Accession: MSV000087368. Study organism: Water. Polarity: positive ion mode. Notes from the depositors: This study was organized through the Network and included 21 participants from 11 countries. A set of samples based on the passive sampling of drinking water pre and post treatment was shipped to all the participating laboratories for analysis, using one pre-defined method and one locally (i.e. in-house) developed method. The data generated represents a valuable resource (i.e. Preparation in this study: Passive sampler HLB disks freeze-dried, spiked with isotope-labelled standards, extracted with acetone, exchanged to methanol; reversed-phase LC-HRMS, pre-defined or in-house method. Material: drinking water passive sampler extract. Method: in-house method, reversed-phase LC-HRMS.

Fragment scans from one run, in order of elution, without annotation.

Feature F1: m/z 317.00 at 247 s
98.9817 30
98.9838 100
98.9858 43
98.9878 23
117.0688 5
131.0884 5
151.0769 6
152.0606 5
152.0631 5
153.0676 5
153.0689 5
153.0701 8
157.0626 5
174.9902 6
174.9916 8
174.9930 11
174.9970 5
176.9897 5

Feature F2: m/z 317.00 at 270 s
91.0549 5
98.9818 25
98.9838 100
98.9869 58
98.9889 27
119.0858 5
121.1032 5
123.0797 5
125.0608 5
131.0850 5
147.0802 8
161.0598 8
174.9903 8
174.9917 16
174.9930 8
174.9944 8
174.9957 8
174.9971 8

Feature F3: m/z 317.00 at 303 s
69.0697 4
98.9817 33
98.9837 100
98.9858 46
98.9878 14
128.0626 4
133.0997 4
136.0734 4
161.0960 4
174.9875 4
174.9902 10
174.9915 8
174.9929 13
174.9942 7
174.9969 5
176.9896 4
189.0885 4
203.1070 4

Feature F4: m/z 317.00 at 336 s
95.0490 4
98.9827 44
98.9847 100
98.9868 23
109.0635 4
119.0846 4
125.0583 5
133.0643 4
147.0800 4
157.1008 4
159.1178 4
171.1161 4
174.9901 12
174.9915 5
174.9928 10
174.9942 8
174.9955 5
201.0906 6

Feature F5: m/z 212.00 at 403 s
67.0536 11
73.0468 10
77.0403 11
79.0532 12
91.0529 14
143.0722 24
195.0905 100
195.0962 33
196.0980 70
196.1038 28
197.1010 14
207.0306 16

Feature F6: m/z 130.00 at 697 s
55.0532 32
55.0547 27
55.9335 29
55.9350 31
56.9415 100
56.9431 48
59.0309 75
59.0325 39
65.0376 29
65.0393 25
67.0535 25
72.9369 42
75.0249 28
75.0266 66
77.0375 73
77.0393 55
79.0549 25
91.0538 23

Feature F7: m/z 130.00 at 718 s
51.0224 24
51.0253 17
55.0548 24
55.9335 38
56.9416 100
59.0317 55
65.0401 20
72.9369 29
75.0258 50
77.0375 69
79.0532 19
91.0529 29
97.9701 19
128.0614 23

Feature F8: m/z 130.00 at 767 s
51.0224 24
55.0540 56
55.9343 66
56.9423 100
59.0309 95
65.0393 21
67.0536 21
72.9378 44
75.0267 55
77.0375 64
79.0559 19
84.9588 18
89.0427 26
91.0548 33
115.0526 23

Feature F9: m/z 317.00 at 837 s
98.9817 27
98.9837 100
98.9858 42
98.9878 18
174.9902 5
174.9915 5
174.9929 7
174.9942 5
174.9956 3
174.9969 4

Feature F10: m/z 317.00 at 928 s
57.0694 3
75.0257 6
89.0609 4
95.0857 4
98.9836 100
147.1170 3
152.0629 5
153.0699 4
174.9927 18
176.9867 5
176.9894 7
215.0257 4
233.0369 4
251.0040 3
313.2761 3

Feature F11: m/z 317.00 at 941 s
67.0535 3
75.0248 8
77.0383 3
95.0877 4
98.9836 100
152.0602 4
153.0698 4
159.1163 3
174.9912 8
174.9953 4
176.9893 5
215.0255 3

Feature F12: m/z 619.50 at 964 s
89.0590 40
133.0854 100
177.1130 36
221.1391 22
415.2426 35
415.2530 61
415.2571 58
415.2613 47
416.2558 25
416.2621 20
614.4711 32
614.4812 56
614.4863 59
615.4833 22
615.4934 19

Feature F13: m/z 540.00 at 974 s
89.0590 25
133.0654 14
133.0866 40
135.0799 100
173.0946 16
281.0517 13
285.1465 18
285.1534 14
325.1810 18
327.2009 23
371.2321 13
515.3909 14

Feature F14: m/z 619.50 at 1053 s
57.0695 66
71.0848 100
85.1009 84
491.2479 31
551.2791 34
601.4586 58
601.4636 52
617.3838 56
617.3914 42

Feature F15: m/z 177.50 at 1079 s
51.0225 30
55.0533 14
56.9416 37
65.0393 12
73.0451 12
77.0384 100
92.0253 15
93.0688 14
97.9681 19
98.9604 11
98.9827 20
133.0291 23
133.0491 27
135.0457 23
149.0232 23
163.0341 15
163.0381 53
163.0420 13

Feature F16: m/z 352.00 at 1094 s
57.0694 7
59.0309 100
60.0300 6
69.0705 7
73.0467 59
75.0266 10
85.0462 12
87.0615 18
97.1003 6
99.0628 36
101.0778 7
111.1169 7
127.0919 15
143.1245 6
311.3105 23
312.3124 9
312.3178 8

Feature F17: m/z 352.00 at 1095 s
57.0694 7
59.0309 100
60.0331 5
69.0697 6
73.0459 58
75.0266 8
83.0843 8
85.0472 6
87.0615 12
97.1003 7
99.0618 37
101.0778 7
111.1159 5
127.0931 15
311.3087 16
311.3123 17
312.3160 7

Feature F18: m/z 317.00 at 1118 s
59.0317 50
73.0460 26
75.0258 100
76.0244 6
77.0223 6
98.9838 78
99.0620 13

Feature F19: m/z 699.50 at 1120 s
136.0628 15
184.0737 100
184.0764 42
311.3130 12
393.3103 20
474.3767 17
684.5643 13
692.5596 12
694.6666 13

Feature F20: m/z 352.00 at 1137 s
59.0309 100
60.0300 7
71.0856 7
73.0467 85
83.0843 7
85.0462 11
87.0615 20
97.1003 10
99.0618 50
101.0778 9
111.1159 6
113.0778 8
115.0930 6
127.0931 16
129.1084 6
311.3105 13
312.3124 7
329.3251 6

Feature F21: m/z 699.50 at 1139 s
184.0746 32
495.2495 34
495.2586 65
495.2631 70
495.2699 54
495.2745 46
551.3215 85
551.3263 100
551.3359 100
551.3407 73
607.3884 80
607.3959 61
608.3948 33
663.4414 55
663.4493 82
663.4546 79
663.4651 59
664.4564 39

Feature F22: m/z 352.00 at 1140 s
57.0694 10
59.0309 100
60.0300 9
69.0705 7
73.0458 85
83.0852 8
85.0472 9
87.0615 22
97.1003 12
99.0618 49
101.0778 9
111.1158 8
113.0778 9
127.0931 21
129.1084 7
143.1244 7
311.3086 17
312.3123 8

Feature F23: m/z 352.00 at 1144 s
57.0694 10
59.0301 100
59.0316 47
73.0441 18
73.0458 96
73.0476 44
87.0615 25
87.0634 13
97.1003 11
99.0597 24
99.0618 53
99.0638 21
101.0768 10
127.0931 20
127.0954 11
311.3086 12
311.3104 17
311.3122 11

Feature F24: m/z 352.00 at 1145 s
59.0310 100
60.0301 7
61.0280 8
73.0460 87
75.0258 8
83.0845 8
85.0464 10
87.0616 25
97.1004 11
99.0620 62
101.0769 8
111.1160 7
113.0780 9
127.0933 17
143.1247 8
157.1406 8
311.3110 16
312.3146 8

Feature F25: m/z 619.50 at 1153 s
119.0356 35
133.0490 63
311.3126 100
311.3198 58
580.5347 42
607.5701 35

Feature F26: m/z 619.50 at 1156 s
57.0709 30
83.0862 30
95.0867 30
119.0355 38
133.0501 68
311.3087 38
311.3105 54
311.3123 77
311.3141 100
311.3177 38
311.3195 30
311.3213 31
312.3196 31
589.4835 38
591.5068 30
607.5621 30
607.5747 38

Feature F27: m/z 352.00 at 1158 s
57.0694 11
59.0293 25
59.0309 100
59.0324 13
73.0441 13
73.0459 95
73.0476 44
85.0453 10
87.0615 22
87.0634 15
97.1003 10
99.0598 20
99.0618 58
99.0638 23
127.0931 20
311.3087 12
311.3105 16
311.3123 15

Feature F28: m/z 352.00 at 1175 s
57.0694 11
59.0293 20
59.0309 100
59.0324 15
73.0459 86
73.0476 40
85.0462 15
87.0615 25
87.0634 12
97.1003 14
99.0598 16
99.0618 49
99.0638 23
127.0931 17
127.0954 10
311.3087 10
311.3105 15
311.3123 13

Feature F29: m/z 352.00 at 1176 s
59.0293 31
59.0309 100
59.0324 16
73.0459 89
73.0476 42
85.0462 13
87.0615 26
87.0634 14
97.1003 13
99.0598 25
99.0618 59
99.0638 26
113.0778 10
127.0931 20
127.0954 10
311.3087 16
311.3105 17
311.3123 12

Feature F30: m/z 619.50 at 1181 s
59.0309 18
119.0355 34
133.0501 55
277.2175 16
311.3106 67
311.3142 100
311.3196 37
312.3196 16

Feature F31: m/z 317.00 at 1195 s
57.0694 9
59.0309 100
60.0308 6
73.0459 38
75.0248 5
83.0853 6
85.0472 5
87.0634 8
98.9846 60
99.0628 14
127.0931 8
174.9927 9
311.3123 11
311.3159 7

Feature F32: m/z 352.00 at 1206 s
57.0694 9
59.0293 24
59.0309 100
59.0325 19
73.0441 12
73.0459 87
73.0476 43
83.0853 11
85.0463 11
87.0606 14
87.0625 24
99.0598 16
99.0618 41
99.0639 22
127.0931 17
311.3088 11
311.3106 15
311.3124 14

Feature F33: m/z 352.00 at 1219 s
57.0694 10
59.0309 100
60.0316 8
73.0467 71
75.0257 7
83.0844 7
85.0463 12
87.0625 21
97.1013 9
99.0618 43
101.0789 8
113.0778 8
127.0931 19
143.1245 7
241.2329 7
311.3124 17
312.3125 8
312.3161 8

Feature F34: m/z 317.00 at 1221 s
57.0710 4
59.0309 57
60.0308 4
61.0271 4
69.0688 4
73.0459 25
75.0266 6
87.0634 8
97.1023 4
98.9847 100
99.0608 10
127.0943 7
174.9914 7
311.3142 6

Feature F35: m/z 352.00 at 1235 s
57.0694 8
59.0309 100
60.0316 7
61.0271 6
73.0459 83
83.0853 7
85.0463 10
87.0625 26
97.1003 8
99.0618 40
101.0778 8
113.0778 8
127.0931 17
129.1096 9
143.1245 8
311.3105 24
311.3159 11
312.3142 10

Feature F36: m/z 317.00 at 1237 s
59.0309 43
60.0308 5
73.0467 27
75.0240 4
81.0700 4
87.0625 7
98.9836 100
99.0608 9
127.0931 5
164.8723 4
174.9886 8
311.3123 9

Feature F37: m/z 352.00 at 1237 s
57.0694 7
59.0309 100
60.0308 7
73.0467 74
85.0463 9
87.0625 19
97.0993 7
99.0618 40
111.1159 6
127.0931 22
129.1084 6
143.1245 8
311.3123 22
312.3142 9
312.3178 8
329.3251 7

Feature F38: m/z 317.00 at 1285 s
57.0711 5
59.0302 5
59.0318 6
73.0460 5
75.0250 6
75.0276 8
77.0376 5
81.0701 5
81.0720 5
98.9818 37
98.9838 100
98.9858 42
98.9879 29
98.9899 15
139.0138 5
174.9890 6
174.9903 10
174.9917 11

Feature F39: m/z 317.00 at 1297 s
75.0248 9
75.0266 4
98.9816 40
98.9836 100
98.9866 34
152.0616 4
153.0686 6
164.8736 4
164.8749 4
174.9900 6
174.9913 11
174.9927 4
174.9954 9
215.0256 6
215.0286 4
250.9991 6

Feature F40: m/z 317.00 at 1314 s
75.0231 4
75.0258 4
75.0302 4
80.9754 4
98.9817 27
98.9837 100
98.9857 34
98.9878 15
105.0537 4
119.0857 4
135.0030 4
164.8724 6
164.8737 9
174.9901 11
174.9915 6
174.9928 11
174.9955 6
176.9868 6

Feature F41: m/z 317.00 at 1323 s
55.0184 3
64.9784 3
75.0276 5
98.9827 45
98.9847 100
98.9868 36
98.9898 16
174.9848 3
174.9888 9
174.9902 9
174.9915 19
174.9929 19
174.9942 7
174.9956 3
174.9969 5
174.9983 5
215.0259 8
233.0356 5

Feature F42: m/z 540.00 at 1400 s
438.7644 35
438.7687 40
438.7751 20
454.7676 17
456.7696 27
456.7739 52
456.7805 100
456.7849 64
456.7914 24
456.7979 18
457.7755 23
472.7731 17
486.7847 38
486.7892 56
486.7960 44
486.8004 39
486.8050 18
487.7893 17

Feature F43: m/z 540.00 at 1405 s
438.7621 23
438.7728 23
438.7792 17
454.7739 21
456.7781 100
456.7847 57
456.8021 22
457.7819 23
472.7685 26
472.7729 19
472.7774 33
484.7963 18
486.7777 19
486.7890 77
487.7936 17
490.7934 16

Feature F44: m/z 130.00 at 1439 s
55.9335 17
55.9350 26
55.9366 16
56.9400 19
56.9416 100
56.9431 40
56.9454 15
60.9865 15
71.9287 16
72.9361 55
72.9378 64
75.0249 16
77.0384 26
91.0548 13
97.9681 24
97.9711 14
100.9313 26
100.9333 20

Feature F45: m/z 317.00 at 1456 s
59.0317 11
73.0476 5
80.9745 6
98.9837 100
151.0542 5
152.0592 5
174.9887 5
174.9914 9
176.9868 8
213.8886 5
215.0228 5
268.7995 5
289.8441 6
289.8475 6
290.8578 5

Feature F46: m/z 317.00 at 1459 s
57.0702 4
59.0317 4
73.0450 5
98.9837 100
152.0617 6
153.0687 7
174.9914 12
176.9922 4
212.8690 4
215.0228 6
226.8969 4
230.8907 5
233.0354 4
278.9090 4
289.8475 4
289.8527 5
307.8598 4

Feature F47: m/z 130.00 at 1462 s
51.0231 15
54.9450 10
55.0555 15
55.9335 44
55.9457 11
56.9415 100
58.0658 10
60.9865 13
65.0393 15
71.9312 21
72.9360 66
77.0392 23
78.9851 15
89.9404 13
91.0538 18
100.9322 18
121.0288 10

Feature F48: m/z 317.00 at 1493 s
59.0309 4
98.9837 100
174.9901 7
174.9942 10
176.9895 5
215.0258 4
289.8511 5
